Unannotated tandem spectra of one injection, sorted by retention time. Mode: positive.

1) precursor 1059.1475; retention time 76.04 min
106.901 11
197.079 11
201.126 23
239.230 13
261.023 13
265.743 11
359.201 13
468.005 11
486.253 13
497.456 10
523.243 10
859.630 12
915.018 10
1059.132 100

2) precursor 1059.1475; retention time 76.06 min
985.175 1
999.173 1
1006.292 3
1024.362 3
1041.451 7
1042.288 100
1044.140 2

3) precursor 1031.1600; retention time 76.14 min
106.906 88
124.035 79
184.075 90
366.785 81
399.860 95
411.333 100
453.341 83
504.273 77
587.634 97
653.852 76
660.824 86
736.153 80
742.386 93
879.703 81

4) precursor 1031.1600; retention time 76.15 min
574.652 6
649.063 8
749.908 9
793.068 9
813.210 10
967.854 6
969.016 7
971.088 12
973.358 12
988.250 6
996.109 14
1013.091 65
1014.300 100
1015.016 7

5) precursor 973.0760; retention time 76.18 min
664.866 3
875.955 3
887.701 3
899.126 4
900.158 3
913.013 6
914.010 6
915.114 4
928.645 3
929.780 4
937.966 8
942.385 4
955.128 40
956.162 100

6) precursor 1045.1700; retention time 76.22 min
98.995 59
106.931 58
113.959 54
184.071 100
306.096 56
429.385 69
506.338 56
653.781 59
737.848 64
748.101 60
824.019 66
863.049 65
869.593 63
1027.067 94

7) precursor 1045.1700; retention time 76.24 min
386.422 7
745.916 7
930.900 10
971.872 7
983.411 7
985.054 10
986.277 7
986.984 9
1009.238 14
1010.132 8
1011.237 6
1027.231 82
1028.168 100
1036.139 7

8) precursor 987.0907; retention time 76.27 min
239.118 1
253.316 1
659.769 1
952.161 1
968.714 9
970.095 100
971.077 2

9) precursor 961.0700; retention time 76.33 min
352.392 16
353.395 10
354.395 2
632.709 2
633.707 11
646.720 41
647.724 100
648.728 23
650.721 4
651.721 9
676.814 2
942.051 49
943.058 19
961.063 93

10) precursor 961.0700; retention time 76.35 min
605.617 7
647.984 5
648.927 6
900.305 4
901.132 8
901.879 4
902.842 8
925.934 26
927.094 7
930.842 4
942.237 21
943.366 53
944.098 100
945.095 7

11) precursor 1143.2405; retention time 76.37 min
538.653 7
639.401 9
809.025 6
846.177 6
891.712 9
975.167 9
977.647 7
1084.152 16
1085.154 9
1087.514 7
1107.259 20
1125.300 100
1126.378 42
1134.704 7

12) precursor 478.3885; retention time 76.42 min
267.208 8
279.295 7
311.232 7
371.188 7
391.378 10
418.301 26
419.267 14
420.396 26
433.400 8
443.302 11
459.537 22
460.473 100
461.336 87
469.310 12

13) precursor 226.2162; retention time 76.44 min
123.093 7
136.122 3
138.165 2
141.137 12
142.106 3
150.151 24
155.188 3
166.174 30
167.140 100
167.896 6
169.196 5
184.143 6
192.156 3
208.144 34

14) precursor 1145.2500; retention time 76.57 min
514.359 12
609.009 14
807.708 11
891.183 16
892.979 17
970.697 11
1035.480 20
1053.463 15
1057.135 14
1059.395 11
1062.802 11
1087.265 13
1127.303 100
1128.174 59

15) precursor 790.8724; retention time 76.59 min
121.028 3
125.000 4
184.073 55
185.076 8
186.077 3
282.315 5
296.330 2
300.325 100
328.357 2
338.377 18
352.392 1
534.594 11
772.858 5
790.874 29

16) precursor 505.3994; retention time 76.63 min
281.198 8
283.158 7
309.357 5
417.203 11
420.471 5
445.322 9
447.435 11
448.365 5
461.452 7
469.358 6
487.498 100
488.425 12
489.130 7
496.794 15

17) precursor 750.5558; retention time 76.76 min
301.369 10
359.398 22
361.369 24
364.338 64
365.400 16
387.458 28
390.288 77
392.432 27
626.758 13
690.609 33
692.528 11
732.598 100
733.584 18
742.016 11

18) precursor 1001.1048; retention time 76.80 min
501.608 5
662.034 5
736.599 5
888.162 8
912.944 9
926.980 5
939.094 4
941.224 20
943.074 5
945.100 5
957.166 5
966.279 5
983.226 100
984.364 57

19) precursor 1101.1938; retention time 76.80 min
116.893 58
137.034 65
201.128 100
435.067 54
515.870 64
527.760 63
528.750 55
671.799 52
678.573 56
781.239 62
788.571 70
841.881 60
871.260 56
1071.093 57

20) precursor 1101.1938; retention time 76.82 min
919.308 1
971.252 1
1041.085 4
1043.066 4
1048.312 2
1066.447 2
1083.453 13
1084.323 100
1085.209 3

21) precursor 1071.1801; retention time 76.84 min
715.817 5
783.914 5
813.723 5
987.434 5
1010.688 12
1011.329 9
1012.126 7
1013.236 11
1035.387 8
1036.420 9
1041.785 6
1052.774 13
1053.574 56
1054.356 100

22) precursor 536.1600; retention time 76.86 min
149.044 51
167.055 15
221.083 11
223.063 9
239.094 6
281.050 57
299.061 100
326.964 6
341.016 8
344.975 25
359.027 14
415.035 34
417.856 6
476.869 5

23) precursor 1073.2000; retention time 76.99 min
731.850 8
753.969 7
891.033 11
897.700 6
975.383 6
986.141 7
1011.407 8
1014.352 14
1030.763 7
1038.306 9
1054.689 12
1055.385 65
1056.312 100
1064.983 8

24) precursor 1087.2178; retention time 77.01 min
695.107 9
756.895 12
790.190 16
910.593 10
941.100 9
977.912 9
983.238 23
1013.171 15
1028.068 20
1029.422 20
1039.128 10
1069.345 100
1070.343 80
1078.033 9

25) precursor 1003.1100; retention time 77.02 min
184.073 100
189.794 18
259.137 19
261.028 20
329.661 17
401.794 22
408.351 18
427.136 18
446.012 20
474.423 19
588.239 23
638.735 19
814.848 18
859.332 18

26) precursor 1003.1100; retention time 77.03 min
679.020 8
787.912 6
800.235 7
811.062 7
829.934 6
873.864 8
890.473 10
940.281 6
941.985 8
943.426 10
961.590 10
966.410 12
985.415 100
986.329 71

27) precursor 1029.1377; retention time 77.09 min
351.228 4
613.875 4
676.944 5
802.263 4
844.021 4
864.747 4
966.975 8
969.349 8
971.181 7
995.671 4
999.026 4
1011.119 48
1012.257 100
1013.286 5

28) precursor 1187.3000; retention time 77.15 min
343.176 9
766.610 13
933.388 11
953.056 11
1017.279 13
1039.414 10
1067.651 11
1071.063 19
1099.275 11
1103.486 18
1143.649 10
1159.156 17
1169.419 100
1170.523 23

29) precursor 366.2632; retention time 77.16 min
97.101 46
109.101 63
133.086 38
215.886 57
239.182 57
256.172 43
267.064 50
330.205 62
348.212 100
358.745 52

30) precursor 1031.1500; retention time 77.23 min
186.207 71
188.153 80
203.239 95
203.833 73
211.978 87
212.269 98
213.165 67
224.286 75
291.849 81
321.322 79
580.602 79
671.027 97
843.634 83
951.601 100

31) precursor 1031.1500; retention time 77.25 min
292.219 9
750.042 12
763.760 8
770.997 8
802.995 10
884.020 7
885.509 9
917.603 8
946.089 24
971.033 22
971.881 18
1013.252 54
1014.265 100
1028.865 8

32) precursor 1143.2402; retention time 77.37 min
694.979 6
774.849 9
837.900 6
971.643 6
1082.754 5
1083.982 10
1094.525 6
1099.742 13
1107.520 7
1108.420 5
1125.422 17
1126.503 100
1127.477 10
1134.493 11

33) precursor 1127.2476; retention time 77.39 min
608.841 9
622.759 10
660.749 8
761.851 9
950.736 9
967.056 10
1010.880 9
1027.153 12
1067.238 15
1085.578 8
1091.447 35
1095.483 9
1109.411 100
1110.533 15

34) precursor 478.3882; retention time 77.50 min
371.240 3
402.387 4
418.349 6
419.434 10
420.505 7
422.496 6
430.128 4
434.530 6
436.421 6
437.365 5
443.359 4
450.085 8
460.410 100
461.432 25

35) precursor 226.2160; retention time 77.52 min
86.113 30
123.158 10
140.109 2
141.128 28
150.167 22
166.174 52
167.189 100
168.046 10
180.221 2
184.219 6
185.073 3
208.223 28
209.188 17
210.047 3

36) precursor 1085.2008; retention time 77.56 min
788.102 18
831.816 13
987.194 11
1008.927 12
1011.157 13
1025.175 22
1026.190 41
1027.224 19
1041.209 10
1049.147 10
1050.418 25
1067.253 54
1068.348 100
1069.159 11

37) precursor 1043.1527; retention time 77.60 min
609.506 9
729.724 8
840.890 12
868.933 11
898.140 9
919.060 9
930.267 14
983.170 38
983.935 10
990.374 9
995.247 10
999.345 8
1025.223 100
1026.375 83

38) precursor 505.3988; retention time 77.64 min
123.071 6
281.136 5
283.182 15
417.374 9
421.259 5
445.486 9
447.242 22
461.414 5
463.357 9
469.559 11
470.416 9
487.490 100
488.471 13
497.104 32

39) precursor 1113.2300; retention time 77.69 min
762.750 7
939.580 15
969.303 12
971.092 7
1001.318 14
1043.958 11
1049.827 8
1053.614 12
1055.426 17
1058.462 7
1065.494 10
1085.385 8
1095.343 100
1104.373 9

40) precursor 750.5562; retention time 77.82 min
361.447 13
364.382 63
387.427 38
390.337 100
392.376 21
578.844 13
595.852 18
596.810 13
609.670 11
690.587 19
692.822 15
708.188 9
732.669 81
733.722 30

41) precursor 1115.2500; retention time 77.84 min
554.649 7
724.981 9
790.313 13
811.924 9
847.912 8
857.882 11
863.880 15
922.315 7
957.140 8
1041.752 13
1055.395 8
1057.156 32
1097.318 100
1098.287 18

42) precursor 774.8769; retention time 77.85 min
184.073 1
774.876 100

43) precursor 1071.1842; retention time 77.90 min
495.495 4
656.443 5
671.619 4
716.719 4
921.828 6
951.373 9
953.049 4
983.898 10
1011.280 21
1013.092 5
1026.088 6
1028.088 6
1053.172 55
1054.273 100

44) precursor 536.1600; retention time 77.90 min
149.044 40
167.055 12
221.083 9
223.063 11
239.094 6
281.050 59
299.061 100
341.017 9
344.975 12
359.027 16
415.035 62
417.855 5
476.869 14
503.105 13

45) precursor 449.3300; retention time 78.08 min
141.109 63
142.167 45
143.120 16
289.212 36
290.142 71
291.251 100
308.252 24
309.254 33
361.354 16
389.337 34
391.415 21
413.423 20
432.425 13
433.194 20

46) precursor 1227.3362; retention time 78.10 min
491.510 18
764.131 15
914.117 16
940.236 19
942.846 16
975.216 22
1001.262 21
1103.352 16
1115.626 18
1166.972 22
1184.187 29
1192.427 17
1209.469 100
1210.381 81

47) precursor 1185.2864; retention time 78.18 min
579.518 4
595.782 4
626.529 4
905.195 4
981.036 4
997.816 6
1059.458 3
1079.890 4
1100.077 7
1125.162 11
1149.203 3
1157.471 5
1167.268 26
1168.463 100

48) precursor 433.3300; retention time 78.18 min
98.984 100
109.101 1
149.023 2
208.952 11
210.949 14
212.946 1
322.913 1
433.328 1

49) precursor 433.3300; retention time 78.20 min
85.118 8
127.140 16
141.146 20
208.958 13
210.998 9
275.250 31
289.185 36
293.222 7
307.232 7
319.048 12
320.936 100
322.962 83
415.351 22
416.402 18

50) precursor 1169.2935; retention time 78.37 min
375.289 11
494.580 12
575.475 16
807.833 16
838.110 15
1046.142 13
1079.003 13
1084.170 20
1093.290 11
1095.878 34
1107.170 12
1141.144 20
1151.437 100
1152.304 35

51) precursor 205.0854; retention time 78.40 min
107.075 19
121.150 9
135.119 23
137.143 6
144.186 7
144.917 26
147.153 6
149.028 100
161.156 6
163.214 19
164.037 20
177.185 47
187.233 58
188.145 30

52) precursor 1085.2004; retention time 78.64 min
392.434 8
621.619 7
737.812 7
749.724 9
832.784 21
1000.507 32
1011.463 10
1025.248 12
1026.008 16
1028.190 9
1041.826 17
1051.395 9
1067.190 83
1068.255 100

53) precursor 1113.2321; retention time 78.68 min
790.894 22
860.814 14
898.934 15
942.277 18
945.727 30
955.403 24
983.983 14
1025.480 16
1051.201 18
1053.124 37
1067.411 17
1077.147 18
1084.011 17
1095.565 100

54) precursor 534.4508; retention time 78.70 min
296.341 23
408.806 15
446.444 13
447.451 10
474.378 36
475.440 12
476.431 10
488.808 13
492.678 14
498.592 13
499.523 15
516.609 100
517.568 67
526.034 17

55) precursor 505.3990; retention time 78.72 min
283.133 15
345.301 6
349.386 7
359.358 6
415.200 9
417.251 15
445.332 16
446.357 6
447.446 13
469.456 19
470.432 6
487.448 100
488.448 23
496.869 23

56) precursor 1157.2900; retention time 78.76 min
536.929 13
645.871 14
772.860 14
773.989 14
900.344 19
904.730 14
1014.030 15
1070.071 21
1081.289 13
1097.281 26
1125.223 20
1139.504 100
1140.581 46
1147.760 24

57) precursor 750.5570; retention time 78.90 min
361.398 18
364.338 69
365.422 8
387.335 36
390.369 61
392.470 18
626.729 31
663.733 7
690.754 8
706.641 9
714.660 15
715.804 9
732.635 100
733.601 17

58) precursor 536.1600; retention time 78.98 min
149.044 52
167.055 15
221.083 11
223.063 10
239.094 7
281.050 61
299.061 100
326.964 5
341.017 9
344.975 21
359.027 16
415.035 47
417.856 10
476.869 10

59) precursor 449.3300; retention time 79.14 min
141.169 33
142.163 28
143.169 8
289.106 21
290.207 69
291.194 50
307.330 8
308.353 15
309.331 24
391.367 12
405.404 10
431.458 100
432.310 24
433.196 16

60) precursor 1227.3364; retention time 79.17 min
484.654 5
685.584 4
718.537 4
881.124 4
935.345 5
957.132 7
973.671 4
1061.011 4
1137.706 4
1167.914 7
1171.254 5
1191.246 5
1209.288 14
1210.506 100

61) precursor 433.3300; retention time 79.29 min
127.152 15
141.103 26
208.977 6
210.956 18
275.221 30
289.147 26
293.258 12
307.258 8
319.090 15
320.925 100
321.939 9
322.913 85
415.445 29
416.360 17

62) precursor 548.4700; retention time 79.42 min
109.101 100
120.995 72
174.056 31
281.295 43
356.350 49
362.319 41
530.483 60
542.746 47

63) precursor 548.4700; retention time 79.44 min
255.200 9
281.266 10
461.303 13
475.492 77
488.505 13
489.283 12
490.344 26
506.472 11
512.473 12
513.412 9
529.938 23
530.667 94
531.489 100
539.945 13

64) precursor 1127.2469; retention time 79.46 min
473.360 16
615.703 26
729.795 15
869.546 16
941.176 27
1014.385 17
1027.991 24
1066.642 23
1067.774 28
1071.279 16
1083.966 57
1093.903 19
1109.295 100
1110.702 29

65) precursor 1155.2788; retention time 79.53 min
605.851 46
611.457 30
785.636 23
843.012 24
903.772 23
975.897 26
983.900 24
1042.139 23
1067.089 39
1067.902 24
1081.116 25
1098.134 23
1120.321 24
1137.039 100

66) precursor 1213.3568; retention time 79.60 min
549.634 25
642.823 47
652.725 43
653.524 45
673.667 29
867.033 26
1008.801 26
1010.809 30
1026.508 41
1081.979 100
1153.754 48
1195.255 26
1196.254 73
1197.101 30

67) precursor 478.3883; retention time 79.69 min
348.335 7
393.199 12
401.243 7
415.234 10
418.471 19
419.494 22
420.365 19
433.530 8
435.403 9
436.391 11
443.402 10
460.306 100
461.290 63
470.308 6

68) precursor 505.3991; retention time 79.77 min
281.176 9
283.090 12
291.234 5
417.139 16
431.473 6
445.371 18
447.179 6
469.457 11
470.509 6
473.370 7
487.515 100
488.403 19
489.137 5
497.076 20

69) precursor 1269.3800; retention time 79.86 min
682.906 6
708.668 9
920.728 7
921.868 7
996.107 9
1039.915 9
1123.880 6
1126.194 6
1181.434 10
1192.440 8
1209.359 8
1233.648 8
1251.562 25
1252.662 100

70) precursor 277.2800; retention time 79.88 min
132.137 30
146.128 100
217.218 2
219.174 2
221.193 2
231.212 2
235.254 5
259.225 12
260.093 3

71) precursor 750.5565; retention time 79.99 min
364.426 39
387.341 29
390.420 50
609.683 13
626.759 24
662.845 9
663.634 8
690.802 11
691.658 9
692.661 13
706.886 10
715.669 12
732.708 100
733.625 12

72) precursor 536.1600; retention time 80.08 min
149.044 43
167.055 12
221.083 10
223.063 9
239.094 6
281.050 60
299.061 100
341.017 9
344.975 12
359.027 16
415.035 54
417.856 7
476.869 16
503.105 9

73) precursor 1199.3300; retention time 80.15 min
565.428 74
578.550 46
610.604 83
730.118 59
765.958 47
789.872 59
803.351 48
1090.489 62
1126.300 53
1139.447 84
1154.800 74
1165.905 45
1181.498 100
1182.462 92

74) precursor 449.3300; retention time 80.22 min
141.070 35
142.098 29
289.265 27
290.165 67
291.123 73
308.256 22
309.255 16
389.344 22
391.355 21
407.476 13
430.730 14
431.427 100
432.329 26
433.162 22

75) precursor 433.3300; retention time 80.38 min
149.121 5
208.962 8
211.090 5
275.189 33
289.216 33
293.290 8
307.338 12
318.985 12
320.965 100
322.011 10
322.981 71
324.072 5
415.453 19
416.346 19

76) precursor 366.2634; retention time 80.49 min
142.070 7
193.945 11
266.213 8
277.281 9
278.227 8
306.172 23
307.342 15
309.195 8
320.232 8
324.402 7
330.253 10
331.242 13
348.280 100
349.263 61

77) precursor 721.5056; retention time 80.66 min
123.080 5
130.120 4
184.073 100
185.076 10
190.131 4
202.054 4
331.091 5
343.051 5
446.352 5
449.104 4
458.705 5
488.656 5
577.752 5
629.772 4

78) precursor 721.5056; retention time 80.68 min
184.097 24
475.537 10
595.525 13
606.667 10
661.401 34
662.112 12
663.330 26
675.766 10
679.647 11
685.801 18
702.987 20
703.733 100
704.796 47
705.640 13

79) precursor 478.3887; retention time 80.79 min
323.201 7
391.372 10
393.295 10
405.363 8
418.389 17
419.278 30
420.306 10
421.299 19
434.267 17
435.390 7
442.355 9
443.427 22
460.409 100
461.318 66

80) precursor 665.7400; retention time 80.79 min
338.377 3
339.381 1
352.393 56
353.396 22
356.388 7
357.391 2
646.720 15
647.724 15
665.734 100

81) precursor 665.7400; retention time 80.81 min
553.498 12
608.587 24
609.539 100
630.728 7
646.904 59
647.859 76
648.823 30

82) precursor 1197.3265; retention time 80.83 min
721.800 37
871.029 38
1041.879 46
1073.325 32
1093.297 31
1095.389 53
1108.988 66
1112.330 52
1124.051 45
1137.217 61
1138.322 44
1153.422 39
1179.385 74
1180.263 100

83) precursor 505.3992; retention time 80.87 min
281.245 13
282.112 7
283.114 26
357.305 8
393.442 9
417.232 15
418.240 7
445.510 20
447.227 20
469.473 10
487.483 100
488.468 18
489.265 10
497.128 12

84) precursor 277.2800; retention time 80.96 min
123.160 3
132.159 37
146.138 100
149.142 1
193.006 2
203.159 5
219.203 3
221.183 2
231.244 2
235.223 5
241.214 1
259.184 11
260.219 3

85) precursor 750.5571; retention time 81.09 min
184.070 13
364.264 50
387.209 47
390.279 59
392.455 27
579.514 11
609.885 16
626.794 34
665.470 13
690.766 11
692.472 14
707.526 12
732.685 100
733.475 22

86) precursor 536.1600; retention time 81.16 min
149.045 55
167.055 15
221.084 11
223.063 10
239.094 7
281.051 61
299.061 100
326.965 5
341.017 8
344.976 21
359.028 17
415.036 46
417.856 11
476.869 11

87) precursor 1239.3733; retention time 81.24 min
903.734 24
967.461 21
997.221 24
1005.826 28
1125.067 20
1126.080 23
1139.569 23
1176.675 26
1179.855 43
1181.103 30
1196.524 26
1203.382 39
1221.310 100
1222.505 21

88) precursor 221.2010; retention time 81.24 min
117.921 1
137.059 1
151.123 1
160.926 2
161.096 1
161.132 1
165.055 1
175.111 1
177.047 1
179.106 1
192.161 1
193.121 1
221.200 100

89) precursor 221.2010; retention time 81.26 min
109.126 13
121.063 7
125.070 5
135.181 5
145.127 4
153.175 7
160.182 4
161.160 12
165.147 24
183.050 10
193.029 14
201.185 7
203.261 100
204.111 13

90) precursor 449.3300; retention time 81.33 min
85.119 12
141.075 49
142.101 42
143.165 11
289.151 25
290.221 68
291.198 50
308.320 10
309.184 19
389.347 20
391.411 35
431.509 100
432.438 18
433.253 16

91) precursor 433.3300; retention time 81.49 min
127.120 13
141.021 12
208.900 7
210.980 9
275.077 23
289.113 30
293.083 10
307.244 7
318.953 14
320.908 100
322.031 7
322.877 64
415.379 26
416.387 12

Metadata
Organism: Homo sapiens
MS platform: LTQ Orbitrap Velos
Study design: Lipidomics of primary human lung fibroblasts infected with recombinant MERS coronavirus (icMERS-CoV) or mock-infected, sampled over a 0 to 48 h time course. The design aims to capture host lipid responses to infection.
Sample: material: primary lung fibroblasts; treatment: mock infection (control); method: lipidomics LC-MS/MS, HSST3 column, positive mode; time: 12 h
Dataset: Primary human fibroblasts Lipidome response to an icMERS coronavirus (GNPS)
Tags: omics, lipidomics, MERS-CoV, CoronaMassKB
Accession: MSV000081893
